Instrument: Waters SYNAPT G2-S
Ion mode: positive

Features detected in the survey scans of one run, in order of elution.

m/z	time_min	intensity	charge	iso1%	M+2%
296.906	0.29	5.0e2	-	-	-
170.978	0.29	3.9e2	-	-	-
429.238	0.43	2.5e2	-	-	-
123.055	0.76	1.4e3	-	-	-
129.102	0.76	1.1e3	-	-	-
127.050	0.76	9.6e2	-	-	-
114.091	0.76	8.4e2	-	-	-
204.086	0.84	1.3e3	-	-	-
169.060	0.84	9.6e2	-	-	-
255.096	0.84	9.2e2	-	-	-
150.091	0.84	8.4e2	-	-	-
112.039	0.90	1.4e3	-	-	-
132.987	0.90	1.4e3	-	-	-
136.038	0.90	9.6e2	-	-	-
341.046	0.90	9.4e2	-	-	-
223.936	0.90	7.2e2	-	-	-
299.932	0.90	6.3e2	-	-	-
423.146	0.90	6.2e2	-	-	-
229.097	0.90	5.8e2	-	-	-
405.104	0.90	5.3e2	-	-	-
250.038	0.98	1.4e3	-	-	-
186.021	0.98	1.3e3	-	-	-
173.961	0.98	1.3e3	-	-	-
230.081	0.98	1.1e3	-	-	-
350.123	0.98	1.0e3	-	-	-
185.104	0.98	9.8e2	-	-	-
183.076	0.98	8.6e2	-	-	-
261.093	0.98	8.2e2	-	-	-
171.149	0.98	7.2e2	-	-	-
332.112	0.98	7.0e2	-	-	-
240.084	0.98	6.6e2	-	-	-
242.982	0.98	5.7e2	-	-	-
124.039	0.98	4.8e2	-	-	-
145.966	0.98	4.7e2	-	-	-
253.078	0.98	3.4e2	-	-	-
197.005	1.04	1.5e3	-	-	-
149.046	1.04	1.3e3	-	-	-
194.960	1.04	1.0e3	-	-	-
168.029	1.04	1.0e3	-	-	-
364.062	1.04	9.7e2	-	-	-
353.084	1.04	7.8e2	-	-	-
171.113	1.04	7.7e2	-	-	-
124.991	1.04	7.1e2	-	-	-
186.991	1.04	6.4e2	-	-	-
227.102	1.04	5.2e2	-	-	-
168.981	1.04	5.2e2	-	-	-
150.970	1.04	4.5e2	-	-	-
325.053	1.09	1.5e3	-	-	-
116.107	1.09	1.4e3	-	-	-
236.016	1.09	1.3e3	-	-	-
230.102	1.09	1.2e3	-	-	-
122.025	1.09	1.2e3	-	-	-
180.102	1.09	1.1e3	-	-	-
227.139	1.09	1.0e3	-	-	-
275.124	1.09	1.0e3	-	-	-
268.968	1.09	9.3e2	-	-	-
366.039	1.09	9.2e2	-	-	-
157.097	1.09	8.2e2	-	-	-
157.966	1.09	4.1e2	-	-	-
198.074	1.17	1.2e3	-	-	-
269.110	1.17	1.1e3	-	-	-
288.119	1.17	1.0e3	-	-	-
249.054	1.17	8.8e2	-	-	-
261.143	1.17	6.8e2	-	-	-
224.102	1.17	5.1e2	-	-	-
384.189	1.17	3.5e2	-	-	-
177.958	1.17	3.5e2	-	-	-
293.052	1.17	2.9e2	-	-	-
199.181	1.17	2.8e2	-	-	-
245.160	1.23	1.3e3	-	-	-
167.081	1.23	8.3e2	-	-	-
267.078	1.23	6.2e2	-	-	-
213.123	1.23	5.1e2	-	-	-
385.120	1.23	5.0e2	-	-	-
341.027	1.23	3.5e2	-	-	-
166.958	1.23	2.6e2	-	-	-
195.911	1.31	1.2e3	-	-	-
229.031	1.31	1.1e3	-	-	-
185.091	1.31	1.1e3	-	-	-
156.139	1.31	1.0e3	-	-	-
301.073	1.31	3.3e2	-	-	-
209.928	1.31	3.3e2	-	-	-
153.911	1.31	3.1e2	-	-	-
187.126	1.31	2.7e2	-	-	-
100.957	1.31	2.6e2	-	-	-
143.002	1.36	9.2e2	-	-	-
108.044	1.36	8.8e2	-	-	-
273.059	1.36	4.5e2	-	-	-
115.966	1.36	4.4e2	-	-	-
215.971	1.36	3.9e2	-	-	-
122.061	1.36	3.6e2	-	-	-
197.901	1.36	3.2e2	-	-	-
144.992	1.44	4.9e2	-	-	-
218.928	1.44	4.7e2	-	-	-
136.048	1.44	3.9e2	-	-	-
167.031	1.50	1.3e3	-	-	-
365.045	1.50	1.1e3	-	-	-
295.089	1.50	8.2e2	-	-	-
167.087	1.50	7.5e2	-	-	-
190.933	1.50	7.2e2	-	-	-
261.081	1.50	5.4e2	-	-	-
268.910	1.50	5.3e2	-	-	-
151.922	1.50	5.1e2	-	-	-
357.104	1.50	5.1e2	-	-	-
280.096	1.50	5.0e2	-	-	-
158.961	1.50	4.7e2	-	-	-
167.917	1.56	2.4e2	-	-	-
159.957	1.64	6.2e2	-	-	-
124.075	1.69	1.5e3	-	-	-
201.074	1.77	1.5e3	-	-	-
138.091	1.77	1.4e3	-	-	-
140.070	1.77	1.3e3	-	-	-
237.087	1.77	1.3e3	-	-	-
199.057	1.77	1.2e3	-	-	-
158.081	1.77	1.1e3	-	-	-
200.128	1.83	1.5e3	-	-	-
225.087	1.83	1.4e3	-	-	-
302.066	1.83	1.2e3	-	-	-
191.082	1.83	1.2e3	-	-	-
243.073	1.83	1.1e3	-	-	-
205.048	1.83	9.7e2	-	-	-
254.114	1.83	7.5e2	-	-	-
236.128	1.91	1.4e3	-	-	-
222.074	1.91	1.4e3	-	-	-
178.050	1.91	1.2e3	-	-	-
210.075	1.91	1.0e3	-	-	-
134.096	1.91	9.5e2	-	-	-
191.069	1.97	1.4e3	-	-	-
262.106	1.97	1.2e3	-	-	-
215.139	1.97	1.1e3	-	-	-
265.067	1.97	8.0e2	-	-	-
280.118	2.03	1.2e3	-	-	-
234.112	2.03	1.2e3	-	-	-
383.095	2.03	1.1e3	-	-	-
292.117	2.03	8.6e2	-	-	-
223.060	2.11	1.4e3	-	-	-
133.065	2.11	1.2e3	-	-	-
355.099	2.11	1.2e3	-	-	-
122.027	2.11	9.9e2	-	-	-
441.136	2.11	9.6e2	-	-	-
246.112	2.11	8.5e2	-	-	-
189.090	2.17	1.4e3	-	-	-
309.129	2.17	1.3e3	-	-	-
235.058	2.17	1.2e3	-	-	-
255.120	2.17	9.4e2	-	-	-
131.085	2.25	1.4e3	-	-	-
131.050	2.25	1.4e3	-	-	-
251.089	2.25	1.3e3	-	-	-
203.003	2.25	1.2e3	-	-	-
186.054	2.25	1.2e3	-	-	-
429.205	2.25	1.1e3	-	-	-
443.153	2.25	8.0e2	-	-	-
315.133	2.25	7.9e2	-	-	-
441.171	2.39	1.4e3	-	-	-
325.161	2.39	6.1e2	-	-	-
139.075	2.45	1.5e3	-	-	-
311.181	2.45	1.1e3	-	-	-
351.141	2.45	1.0e3	-	-	-
179.106	2.45	7.5e2	-	-	-
283.150	2.51	9.4e2	-	-	-
291.120	2.51	9.2e2	-	-	-
429.172	2.51	8.8e2	-	-	-
219.174	2.51	8.4e2	-	-	-
263.126	2.51	7.3e2	-	-	-
249.146	2.51	7.2e2	-	-	-
279.119	2.51	6.7e2	-	-	-
371.129	2.59	1.3e3	-	-	-
209.153	2.59	1.0e3	-	-	-
279.081	2.59	8.1e2	-	-	-
373.146	2.64	1.5e3	-	-	-
377.082	2.64	1.4e3	-	-	-
277.105	2.64	1.1e3	-	-	-
333.132	2.64	8.1e2	-	-	-
399.163	2.64	7.4e2	-	-	-
277.141	2.64	5.6e2	-	-	-
207.137	2.72	1.5e3	-	-	-
161.132	2.72	1.0e3	-	-	-
175.111	2.72	9.0e2	-	-	-
159.116	2.72	9.0e2	-	-	-
147.116	2.72	8.6e2	-	-	-
163.111	2.72	8.0e2	-	-	-
109.101	2.72	5.9e2	-	-	-
194.080	2.78	1.4e3	-	-	-
175.074	2.78	1.2e3	-	-	-
145.065	2.78	9.6e2	-	-	-
217.122	2.78	6.6e2	-	-	-
370.127	2.78	4.7e2	-	-	-
329.213	2.86	1.2e3	-	-	-
295.151	2.86	1.0e3	-	-	-
233.077	2.86	4.9e2	-	-	-
315.123	2.92	1.4e3	-	-	-
419.091	2.92	9.6e2	-	-	-
111.080	2.92	9.5e2	-	-	-
303.083	2.92	7.8e2	-	-	-
407.095	2.98	1.0e3	-	-	-
295.186	2.98	8.2e2	-	-	-
451.158	2.98	5.6e2	-	-	-
187.126	2.98	5.5e2	-	-	-
293.172	2.98	3.5e2	-	-	-
323.156	3.06	1.4e3	-	-	-
425.177	3.06	1.1e3	-	-	-
455.223	3.06	7.6e2	-	-	-
405.115	3.06	6.4e2	-	-	-
143.085	3.06	4.7e2	-	-	-
408.133	3.06	4.1e2	-	-	-
469.169	3.11	1.2e3	-	-	-
301.075	3.11	6.9e2	-	-	-
348.144	3.11	4.7e2	-	-	-
349.125	3.11	3.5e2	-	-	-
177.091	3.19	1.3e3	-	-	-
217.085	3.19	7.6e2	-	-	-
286.108	3.19	6.6e2	-	-	-
149.024	3.19	3.1e2	-	-	-
219.138	3.25	1.2e3	-	-	-
173.132	3.25	1.0e3	-	-	-
159.080	3.25	3.4e2	-	-	-
231.100	3.33	1.2e3	-	-	-
203.107	3.33	6.4e2	-	-	-
259.097	3.33	5.9e2	-	-	-
156.042	3.33	4.7e2	-	-	-
269.135	3.39	1.2e3	-	-	-
843.622	3.39	8.0e2	-	-	-
235.132	3.39	7.1e2	-	-	-
250.112	3.39	4.5e2	-	-	-
293.146	3.45	9.1e2	-	-	-
401.142	3.45	4.4e2	-	-	-
203.144	3.45	3.4e2	-	-	-
469.177	3.52	1.4e3	1	20	-
447.195	3.52	1.3e3	-	-	-
330.136	3.52	1.2e3	-	-	-
309.166	3.52	8.0e2	-	-	-
231.060	3.52	3.5e2	-	-	-
303.126	3.52	2.5e2	-	-	-
225.044	3.58	7.9e2	-	-	-
219.099	3.58	4.7e2	-	-	-
103.955	3.58	2.1e2	-	-	-
295.153	3.66	9.4e2	-	-	-
307.151	3.66	3.8e2	-	-	-
255.157	3.66	2.6e2	-	-	-
471.217	3.72	1.1e3	-	-	-
209.927	3.72	4.6e2	-	-	-
116.950	3.72	3.2e2	-	-	-
201.074	3.72	1.7e2	-	-	-
223.095	3.80	1.4e3	-	-	-
167.106	3.80	1.3e3	-	-	-
121.101	3.80	1.3e3	-	-	-
405.112	3.80	1.2e3	-	-	-
326.195	3.80	1.1e3	-	-	-
497.125	3.80	1.0e3	-	-	-
271.151	3.80	9.8e2	-	-	-
381.112	3.80	7.6e2	-	-	-
211.131	3.80	7.3e2	-	-	-
229.082	3.80	7.1e2	-	-	-
413.211	3.80	4.5e2	-	-	-
443.152	3.85	1.4e3	-	-	-
423.124	3.85	1.0e3	-	-	-
135.992	3.85	2.4e2	-	-	-
309.174	3.91	3.9e2	-	-	-
153.021	3.91	3.0e2	-	-	-
105.034	3.99	1.1e3	-	-	-
154.967	3.99	6.0e2	-	-	-
147.044	3.99	2.6e2	-	-	-
399.161	4.05	5.9e2	-	-	-
427.195	4.05	4.8e2	-	-	-
124.956	4.05	4.0e2	-	-	-
147.080	4.05	3.1e2	-	-	-
257.135	4.13	1.3e3	-	-	-
261.111	4.13	1.2e3	-	-	-
182.058	4.13	1.1e3	-	-	-
548.267	4.13	5.4e2	-	-	-
309.180	4.13	4.4e2	-	-	-
523.247	4.13	3.9e2	-	-	-
291.121	4.13	3.8e2	-	-	-
252.127	4.13	3.4e2	-	-	-
209.938	4.18	7.5e2	-	-	-
236.166	4.18	4.3e2	-	-	-
213.923	4.26	2.4e2	-	-	-
132.081	4.32	1.1e3	-	-	-
413.140	4.32	9.1e2	-	-	-
173.096	4.32	7.4e2	-	-	-
141.069	4.32	6.9e2	-	-	-
229.156	4.32	4.7e2	-	-	-
414.262	4.32	4.4e2	-	-	-
109.101	4.38	1.4e3	-	-	-
128.062	4.38	1.4e3	-	-	-
183.116	4.38	1.2e3	-	-	-
157.101	4.38	1.0e3	-	-	-
235.095	4.38	1.0e3	-	-	-
171.116	4.38	9.8e2	-	-	-
175.112	4.38	9.0e2	-	-	-
145.065	4.38	8.7e2	-	-	-
115.054	4.38	7.6e2	-	-	-
117.070	4.38	7.5e2	-	-	-
155.086	4.38	6.9e2	-	-	-
209.115	4.38	6.8e2	-	-	-
173.132	4.38	6.3e2	-	-	-
151.112	4.38	5.6e2	-	-	-
280.096	4.38	3.3e2	-	-	-
217.122	4.46	7.5e2	-	-	-
207.111	4.46	3.8e2	-	-	-
137.964	4.46	2.1e2	-	-	-
220.139	4.51	8.0e2	-	-	-
233.153	4.51	7.1e2	-	-	-
221.115	4.51	5.6e2	-	-	-
354.227	4.51	4.5e2	-	-	-
116.976	4.51	4.4e2	-	-	-
158.001	4.51	2.8e2	-	-	-
131.085	4.65	1.4e3	-	-	-
143.085	4.65	1.4e3	-	-	-
453.102	4.65	1.1e3	-	-	-
191.143	4.65	1.0e3	-	-	-
129.069	4.65	6.1e2	-	-	-
185.131	4.65	5.6e2	-	-	-
237.148	4.65	4.7e2	-	-	-
393.139	4.65	3.2e2	-	-	-
165.089	4.73	1.1e3	-	-	-
279.863	4.73	3.8e2	-	-	-
239.089	4.73	3.1e2	-	-	-
163.076	4.79	1.1e3	-	-	-
229.086	4.79	9.0e2	-	-	-
237.934	4.79	5.5e2	-	-	-
131.950	4.79	5.5e2	-	-	-
159.956	4.84	9.3e2	-	-	-
144.992	4.84	8.9e2	-	-	-
193.131	4.84	7.3e2	-	-	-
201.956	4.84	4.8e2	-	-	-
177.967	4.84	1.9e2	-	-	-
154.966	4.92	7.8e2	-	-	-
113.940	4.92	5.1e2	-	-	-
124.956	4.92	4.6e2	-	-	-
275.884	4.92	1.9e2	-	-	-
226.963	4.92	1.7e2	-	-	-
309.079	4.92	1.7e2	-	-	-
245.117	4.98	6.3e2	-	-	-
197.908	4.98	2.4e2	-	-	-
181.086	5.06	1.5e3	-	-	-
385.146	5.06	1.1e3	-	-	-
179.917	5.06	5.4e2	-	-	-
213.110	5.06	4.0e2	-	-	-
219.174	5.06	3.4e2	-	-	-
195.087	5.06	3.2e2	-	-	-
435.200	5.06	2.1e2	-	-	-
124.965	5.06	1.9e2	-	-	-
179.106	5.06	1.9e2	-	-	-
114.971	5.11	7.3e2	-	-	-
383.129	5.11	4.8e2	-	-	-
214.918	5.11	4.8e2	-	-	-
201.889	5.11	2.1e2	-	-	-
100.932	5.11	1.9e2	-	-	-
179.990	5.11	1.7e2	-	-	-
191.940	5.19	9.3e2	-	-	-
130.966	5.19	9.1e2	-	-	-
192.948	5.19	7.8e2	-	-	-
345.178	5.19	7.3e2	-	-	-
271.205	5.19	4.8e2	-	-	-
305.145	5.19	4.3e2	-	-	-
213.923	5.19	3.6e2	-	-	-
135.992	5.19	2.8e2	-	-	-
156.890	5.19	2.7e2	-	-	-
194.928	5.19	2.3e2	-	-	-
288.920	5.19	2.1e2	-	-	-
151.922	5.25	1.4e3	-	-	-
158.961	5.25	1.1e3	-	-	-
112.956	5.25	9.4e2	-	-	-
217.158	5.25	7.6e2	-	-	-
167.917	5.25	7.6e2	-	-	-
250.899	5.25	7.3e2	-	-	-
181.932	5.25	6.1e2	-	-	-
145.104	5.25	6.0e2	-	-	-
184.885	5.25	5.9e2	-	-	-
110.008	5.25	4.0e2	-	-	-
138.963	5.25	3.8e2	-	-	-
282.219	5.25	3.1e2	-	-	-
247.892	5.25	3.0e2	-	-	-
133.911	5.25	2.8e2	-	-	-
309.083	5.25	2.3e2	-	-	-
285.880	5.25	2.2e2	-	-	-
207.065	5.25	2.0e2	-	-	-
234.942	5.25	1.9e2	-	-	-
218.928	5.31	1.4e3	-	-	-
245.894	5.31	1.2e3	-	-	-
254.024	5.31	8.7e2	-	-	-
239.058	5.31	5.1e2	-	-	-
343.128	5.31	4.8e2	-	-	-
166.958	5.31	4.6e2	-	-	-
102.013	5.31	4.4e2	-	-	-
286.920	5.31	4.0e2	-	-	-
145.930	5.31	3.5e2	-	-	-
287.918	5.31	2.7e2	-	-	-
108.961	5.31	2.1e2	-	-	-
567.294	5.31	2.0e2	-	-	-
236.938	5.38	1.2e3	-	-	-
208.943	5.38	1.1e3	-	-	-
136.931	5.38	1.1e3	-	-	-
117.935	5.38	1.0e3	-	-	-
331.208	5.38	9.2e2	-	-	-
142.966	5.38	8.4e2	-	-	-
133.065	5.38	7.7e2	-	-	-
223.906	5.38	7.6e2	-	-	-
107.049	5.38	4.6e2	-	-	-
